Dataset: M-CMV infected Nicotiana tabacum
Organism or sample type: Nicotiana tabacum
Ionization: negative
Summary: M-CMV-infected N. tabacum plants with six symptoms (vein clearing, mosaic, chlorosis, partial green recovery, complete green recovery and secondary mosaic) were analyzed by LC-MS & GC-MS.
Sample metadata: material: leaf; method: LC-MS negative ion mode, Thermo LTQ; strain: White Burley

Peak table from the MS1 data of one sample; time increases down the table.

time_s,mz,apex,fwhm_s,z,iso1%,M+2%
41,232.1,2.7e4,2,-,-,-
41,222.1,2.7e4,2,-,-,-
41,105.0,2.4e4,4,-,-,-
41,167.1,2.1e4,3,-,-,-
41,224.1,1.8e4,3,-,-,-
41,371.3,1.4e4,2,-,-,-
41,168.2,1.4e4,3,-,-,-
41,102.1,1.3e4,6,-,-,-
41,341.1,1.1e4,3,1,37,-
41,166.1,1.0e4,5,-,-,-
41,433.1,8.9e3,2,-,-,-
41,122.2,8.8e3,6,-,-,-
41,598.1,8.7e3,2,-,-,-
41,192.0,8.6e3,3,-,-,-
41,233.1,8.0e3,4,-,-,-
41,179.1,3.4e5,2,1,8,3
41,133.0,8.7e4,5,-,-,-
41,366.1,6.0e4,2,1,26,-
41,242.0,3.6e4,4,1,10,-
41,184.2,2.3e4,4,-,-,-
41,215.0,1.6e4,2,-,-,-
41,225.1,1.6e4,3,-,-,-
41,365.3,1.5e4,2,-,-,-
41,129.1,1.5e4,10,-,-,-
41,395.1,1.3e4,2,-,-,-
41,359.0,1.2e4,2,-,-,-
41,117.1,1.1e4,7,-,-,-
41,143.1,9.2e3,5,-,-,-
41,388.0,9.0e3,4,-,-,-
41,284.3,7.6e3,3,-,-,-
41,403.1,7.5e3,2,-,-,-
42,99.0,2.7e4,5,-,-,-
42,151.1,1.3e4,4,-,-,-
42,207.8,3.5e4,2,-,-,-
42,278.9,1.8e4,3,-,-,-
42,164.0,1.5e4,2,-,-,-
42,225.9,1.5e4,3,-,-,-
43,87.0,4.5e4,3,-,-,-
43,149.1,2.4e4,6,1,13,-
43,121.0,1.4e4,24,-,-,-
43,175.1,1.2e4,3,1,18,-
43,364.1,1.8e4,2,-,-,-
43,103.1,1.4e4,5,-,-,-
43,128.1,1.0e4,4,-,-,-
43,88.1,9.7e3,8,-,-,-
44,134.9,1.1e5,3,-,-,-
44,91.0,4.2e4,3,-,-,-
44,137.0,1.2e4,6,-,-,-
44,101.1,1.2e4,14,-,-,-
44,153.0,1.1e4,2,-,-,-
44,160.9,1.7e5,8,-,-,-
44,260.8,2.9e4,5,-,-,-
44,119.0,2.4e4,23,-,-,-
44,360.7,1.0e4,3,-,-,-
44,355.1,9.9e3,3,1,39,23
44,218.9,8.7e3,11,-,-,-
45,114.1,1.1e4,2,-,-,-
45,258.9,1.0e4,2,-,-,-
45,260.2,9.2e3,3,-,-,-
45,415.2,7.8e4,3,1,20,5
45,453.2,1.9e4,3,1,19,13
45,437.1,1.1e4,3,1,42,22
46,253.1,5.2e4,3,1,14,-
46,160.3,2.5e4,3,-,-,-
47,158.1,1.7e4,2,-,-,-
47,200.9,8.1e3,9,-,-,-
48,188.0,9.8e3,3,-,-,-
48,173.1,9.4e3,4,-,-,-
49,422.8,7.5e3,2,-,-,-
50,341.1,8.0e4,2,1,14,3
50,363.1,1.0e4,2,-,-,-
52,116.1,1.8e4,3,-,-,-
53,174.1,9.4e3,2,-,-,-
61,222.7,1.1e4,29,-,-,-
64,151.0,4.0e5,2,1,7,5
64,208.9,2.8e4,2,1,18,23
64,343.1,2.3e4,2,1,26,24
70,330.1,1.0e4,3,1,18,7
71,246.8,6.0e4,1,1,12,-
71,123.0,3.3e4,2,-,-,-
71,203.1,7.7e3,1,1,21,-
71,218.0,9.3e4,1,1,11,6
71,309.2,2.0e4,2,1,18,-
72,180.0,8.6e3,5,-,-,-
72,168.0,3.8e4,2,1,11,7
74,187.1,2.5e4,2,1,11,-
74,150.0,1.0e4,5,-,-,-
75,242.0,1.3e4,3,1,18,-
76,243.9,1.1e4,2,1,14,10
77,297.1,7.7e3,2,1,16,8
78,207.9,1.1e4,2,-,-,-
80,500.2,1.2e4,2,1,26,-
82,243.0,3.3e5,2,1,11,2
82,283.2,1.2e4,2,1,26,25
82,304.8,9.9e3,2,-,-,-
82,111.1,9.4e3,3,-,-,-
82,286.6,9.3e3,2,-,-,-
83,306.1,2.5e4,2,-,-,-
83,377.1,1.4e4,2,1,20,6
83,279.1,1.2e4,2,1,10,-
83,133.0,7.4e5,2,1,6,-
83,191.0,1.3e4,2,-,-,-
83,307.1,8.7e3,2,-,-,-
84,130.1,2.8e4,3,-,-,-
86,218.0,6.9e4,2,1,11,-
86,237.0,1.2e4,3,1,12,-
87,242.9,4.8e4,2,1,12,7
88,346.1,4.4e4,1,1,13,2
88,166.0,8.3e3,3,-,-,-
94,385.1,5.0e4,2,1,19,5
95,282.1,3.8e4,2,-,-,-
96,134.0,3.4e5,2,1,8,-
96,196.9,2.3e4,2,1,10,-
96,293.1,8.8e3,2,1,18,-
97,260.9,1.3e4,2,1,11,9
99,446.3,9.1e3,1,1,32,4
100,293.1,1.3e4,1,1,13,-
102,430.2,1.6e4,1,1,20,5
103,136.0,7.7e3,4,-,-,-
103,330.1,2.3e4,2,1,17,-
104,201.1,1.1e4,2,1,15,-
105,187.0,7.5e3,2,-,-,-
106,339.1,1.2e4,2,1,16,-
108,251.1,1.6e4,2,1,13,-
109,307.1,1.4e4,1,1,17,6
113,354.9,1.4e4,1,1,19,7
115,172.0,1.8e5,2,1,10,1
115,171.1,9.7e4,2,-,-,-
115,170.1,6.2e4,2,-,-,-
115,169.1,1.8e4,2,-,-,-
117,164.0,6.2e4,2,-,-,-
117,337.1,1.5e4,2,1,21,5
121,186.0,3.7e4,2,-,-,-
130,208.1,1.5e6,2,1,13,2
130,417.1,2.5e5,2,1,27,7
130,625.7,9.4e4,2,-,-,-
130,439.3,1.6e4,2,1,27,13
130,648.5,1.5e4,2,1,53,29
130,254.0,1.1e4,2,-,-,-
130,207.1,1.3e5,2,-,-,-
131,203.0,1.8e4,2,1,13,-
134,247.1,1.2e4,2,1,12,-
135,159.1,7.7e3,2,-,-,-
136,351.2,1.3e4,2,1,17,5
136,307.2,7.4e3,2,-,-,-
137,368.0,5.4e4,2,1,19,4
140,215.1,1.0e4,2,1,14,-
142,526.0,1.4e4,2,1,27,8
144,368.0,7.5e4,2,1,20,4
144,350.1,1.6e4,2,1,20,-
145,299.1,1.5e4,2,1,17,-
145,92.3,1.0e4,11,-,-,-
146,337.1,1.6e4,2,1,16,-
150,351.2,4.7e4,2,1,15,4
155,126.1,3.1e4,2,1,15,-
155,467.3,9.9e3,1,1,23,12
164,261.0,2.7e4,2,1,16,-
165,175.0,2.0e4,2,1,11,-
165,319.1,1.6e4,2,1,21,7
167,144.9,2.6e4,18,-,-,-
170,203.0,9.0e3,3,1,17,-
171,171.1,1.6e4,6,-,-,-
175,686.3,2.6e4,1,1,36,10
176,259.8,1.1e4,2,-,-,-
176,618.3,1.1e4,2,1,53,-
176,281.9,8.6e3,3,-,-,-
176,198.1,2.1e6,2,1,11,30
176,396.8,1.6e5,2,1,28,-
176,398.9,1.0e5,2,1,20,24
176,419.1,1.5e4,2,1,17,-
176,92.3,1.3e4,7,-,-,-
176,620.3,9.9e3,2,1,58,-
176,421.1,8.3e3,4,1,32,-
176,243.8,8.1e3,2,-,-,-
177,269.2,1.4e4,2,1,30,13
177,467.9,1.3e4,2,1,38,29
178,702.3,8.4e3,2,-,-,-
179,681.1,2.3e4,2,1,29,11
180,855.2,8.1e3,2,1,48,20
183,255.2,2.0e4,3,1,17,-
183,188.9,3.6e4,2,1,10,-
183,190.9,2.4e4,2,1,9,18
185,686.4,1.8e4,2,1,30,8
185,385.2,9.8e3,2,1,24,-
186,403.2,7.8e3,2,1,23,-
188,387.1,9.6e3,2,1,21,8
188,430.9,8.2e3,2,1,22,14
191,242.0,5.1e5,2,1,16,-
191,244.0,4.7e5,2,1,11,1
191,486.9,4.5e4,2,1,30,-
191,488.8,2.5e4,2,1,21,3
191,484.8,2.5e4,2,-,-,-
191,486.2,1.7e4,1,-,-,-
192,839.4,1.4e4,2,1,20,16
193,229.1,3.8e4,2,1,13,-
195,698.4,4.0e4,2,1,38,13
195,535.3,3.4e4,3,1,29,8
197,92.2,1.1e4,20,-,-,-
200,417.3,1.0e4,2,1,30,-
201,803.1,8.2e3,2,1,39,17
202,821.4,1.8e4,2,1,41,12
203,417.3,3.3e4,2,1,23,8
207,449.3,2.5e4,2,1,25,9
208,454.8,1.5e4,2,1,18,-
213,299.2,1.7e4,2,1,18,6
216,431.3,2.1e4,2,1,25,-
216,169.0,1.3e4,2,-,-,-
219,431.3,5.7e4,2,1,22,5
219,215.2,1.0e4,2,-,-,-
219,228.2,9.7e3,2,-,-,-
220,821.4,3.3e5,2,1,41,13
220,843.3,1.3e4,2,1,44,19
225,341.2,8.4e3,2,1,21,-
229,325.3,1.6e4,2,1,20,13
229,341.3,7.6e3,2,1,25,-
230,835.4,1.8e5,2,1,48,12
230,401.2,1.2e4,2,-,-,-
230,857.3,7.6e3,2,1,37,19
232,369.1,8.6e3,2,1,22,-
234,805.4,2.1e4,3,1,48,15
237,413.2,1.4e4,2,1,19,14
238,357.2,1.1e4,2,1,15,12
240,819.3,1.3e4,2,1,42,-
240,849.3,1.4e4,2,1,54,-
242,371.2,1.0e4,2,1,28,11
245,242.2,7.8e4,2,1,14,3
249,325.3,9.0e3,4,-,-,-
249,827.4,1.1e4,2,1,59,16
250,158.2,2.2e6,2,1,8,1
250,805.4,2.9e5,2,1,44,13
250,92.9,4.7e4,92,-,-,-
250,156.4,8.4e4,2,-,-,-
250,93.1,4.2e4,4,-,-,-
250,92.3,1.3e4,8,-,-,-
250,363.0,9.2e3,2,1,24,-
250,864.9,8.6e3,4,-,-,-
251,327.3,1.1e6,2,1,18,3
251,157.2,3.0e5,3,-,-,-
251,655.0,4.3e4,1,1,27,-
251,349.2,1.2e4,2,1,32,10
251,155.2,1.6e4,3,-,-,-
253,803.4,9.2e3,6,1,73,-
254,203.1,8.6e3,2,-,-,-
257,173.1,1.6e4,2,1,9,-
257,329.3,2.0e4,2,1,20,-
257,835.4,9.0e3,2,1,47,15
265,329.3,4.8e5,2,1,20,3
265,658.8,1.1e4,1,1,46,14
265,351.2,1.0e4,2,1,23,-
266,803.4,9.7e4,2,1,44,15
267,327.3,9.2e3,2,1,31,-
268,329.3,5.0e4,2,1,21,-
268,353.2,3.2e4,2,1,26,5
271,456.4,8.1e3,2,1,35,-
272,311.2,4.7e4,2,1,20,4
274,325.2,9.4e3,2,1,27,-
274,329.3,9.0e3,2,-,-,-
279,83.0,7.7e3,127,-,-,-
281,309.2,2.2e4,2,1,19,-
283,209.0,1.0e4,2,1,16,-
283,157.1,2.4e4,2,-,-,-
285,715.1,2.7e4,2,1,31,10
285,187.1,1.8e4,2,1,17,-
286,293.2,2.9e5,2,1,19,2
286,377.0,1.4e4,2,1,26,-
286,587.0,1.4e4,2,1,39,16
288,309.2,7.1e4,2,1,23,-
288,92.2,9.3e3,10,-,-,-
290,447.3,1.2e4,2,1,27,9
291,311.3,9.3e3,3,-,-,-
291,501.3,1.1e4,2,-,-,-
293,483.1,2.3e4,2,1,26,4
293,505.4,7.7e3,2,1,30,-
294,197.1,1.1e5,2,1,11,-
294,311.3,1.2e4,2,-,-,-
296,309.3,5.3e4,2,1,23,-
296,503.4,2.6e4,2,1,24,-
297,311.3,5.3e4,2,1,21,-
297,291.2,1.4e4,2,-,-,-
297,277.3,1.3e4,2,1,20,-
298,265.2,9.6e3,2,1,18,-
299,226.2,1.5e4,2,-,-,-
300,190.3,8.3e5,2,1,10,1
300,189.3,2.0e5,2,-,-,-
300,311.3,4.0e4,5,-,-,-
300,188.3,2.1e4,1,-,-,-
300,323.3,4.3e4,2,1,23,-
301,171.1,1.7e4,2,-,-,-
302,309.3,3.1e4,3,1,24,-
302,385.1,1.2e4,2,-,-,-
303,337.2,1.0e5,2,1,21,9
303,428.7,5.9e4,2,1,19,5
303,292.1,1.4e4,2,-,-,-
303,365.4,2.3e4,2,1,23,7
303,491.4,1.9e4,2,1,37,9
303,307.3,1.3e4,2,-,-,-
303,250.3,9.2e3,3,-,-,-
303,277.2,1.5e4,1,-,-,-
305,483.1,1.5e4,2,1,28,-
305,447.3,4.1e4,1,1,22,8
305,183.2,1.1e4,3,-,-,-
306,267.2,1.4e4,2,1,25,-
306,437.3,7.8e3,2,1,27,-
307,365.3,2.8e4,2,1,24,-
307,269.3,1.9e4,4,-,-,-
308,291.3,1.6e5,1,1,27,-
308,194.1,9.3e3,2,1,19,20
308,293.3,2.4e5,2,1,18,3
309,315.4,4.8e4,2,1,22,-
309,313.3,2.0e4,5,1,30,-
309,309.3,1.8e4,2,1,25,-
309,277.2,1.1e4,2,1,18,-
310,185.1,2.3e4,90,-,-,-
310,271.4,1.6e4,3,1,21,-
310,607.2,1.4e4,2,1,30,12
311,315.3,6.3e4,1,1,19,-
311,92.3,1.3e4,6,-,-,-
311,381.3,9.7e3,4,-,-,-
312,321.2,4.0e4,1,1,23,16
312,263.3,1.8e4,2,-,-,-
312,593.2,1.2e4,2,-,-,-
312,635.2,3.2e4,2,1,33,-
312,455.6,1.3e4,3,-,-,-
313,295.3,1.3e5,2,1,19,-
313,293.3,8.7e4,2,1,19,-
313,456.7,7.8e4,1,1,25,4
313,775.6,1.2e4,2,1,39,14
313,365.2,8.6e3,5,-,-,-
313,311.4,2.7e4,3,-,-,-
313,383.2,1.7e4,1,1,29,-
313,633.1,1.5e4,2,1,62,-
313,343.3,9.1e3,2,1,32,-
314,319.4,9.1e3,2,1,28,-
314,285.3,8.5e3,2,1,31,-
315,621.1,1.9e5,2,1,25,7
315,222.4,2.3e4,3,1,16,6
315,596.5,8.7e3,2,-,-,-
316,199.2,1.7e5,2,1,13,2
316,315.3,2.1e4,2,1,22,-
316,698.6,8.0e3,3,-,-,-
317,295.3,1.9e5,3,1,20,-
317,385.3,3.9e4,2,1,21,-
317,242.3,8.6e3,7,-,-,-
317,297.3,1.1e5,4,1,22,-
317,269.3,1.8e4,2,-,-,-
317,277.3,5.9e4,2,1,19,-
317,592.9,1.6e4,3,1,30,-
317,579.2,8.5e3,2,1,18,-
318,249.3,8.0e4,2,1,18,-
318,663.1,1.4e4,2,1,37,14
318,243.3,9.2e3,4,-,-,-
318,233.3,9.1e3,2,1,20,-
318,265.3,2.4e5,2,1,12,6
318,326.9,5.9e4,2,-,-,-
318,299.4,3.7e4,2,-,-,-
318,365.4,3.2e4,2,1,22,-
318,900.9,2.6e4,1,1,48,-
318,359.0,2.0e4,1,1,28,-
318,711.6,7.5e3,2,1,72,-
319,635.1,3.5e5,2,1,28,8
319,321.3,2.5e4,2,1,22,-
319,933.1,1.0e4,3,-,-,-
319,551.2,9.4e3,2,-,-,-
319,269.3,2.0e4,2,-,-,-
319,225.2,8.6e3,2,-,-,-
320,849.3,1.3e4,2,1,39,-
320,915.5,1.1e4,11,1,54,-
320,627.6,9.0e3,2,1,28,-
320,719.1,8.3e3,4,-,-,-
320,399.6,8.0e3,4,-,-,-
320,413.1,7.9e3,2,-,-,-
320,213.2,2.5e7,2,1,12,1
320,427.1,2.9e6,2,1,18,4
320,426.4,8.4e5,2,-,-,-
320,258.9,4.5e4,2,1,25,-
320,449.5,2.8e4,2,-,-,-
320,873.5,1.1e4,7,-,-,-
320,307.1,1.1e4,2,-,-,-
320,305.3,9.6e3,2,-,-,-
321,293.2,1.1e5,2,1,16,-
321,299.3,6.1e4,2,1,21,-
321,913.4,5.4e4,11,-,-,-
321,592.8,9.1e3,2,-,-,-
321,291.3,3.5e4,2,-,-,-
321,578.4,1.1e4,3,-,-,-
322,677.2,3.3e4,3,1,31,15
322,594.4,1.5e4,2,-,-,-
322,263.2,9.5e3,2,-,-,-
322,311.3,2.0e5,2,1,21,8
322,373.0,6.1e4,3,1,25,-
322,309.3,3.9e4,2,-,-,-
322,372.2,1.6e4,2,-,-,-
322,613.5,1.5e4,2,-,-,-
323,577.4,3.4e4,3,-,-,-
323,658.5,2.4e4,2,-,-,-
323,969.2,1.6e4,2,-,-,-
323,235.2,1.4e4,2,-,-,-
323,251.4,1.4e4,2,-,-,-
323,395.2,8.4e3,2,-,-,-
323,269.3,6.0e4,2,1,17,17
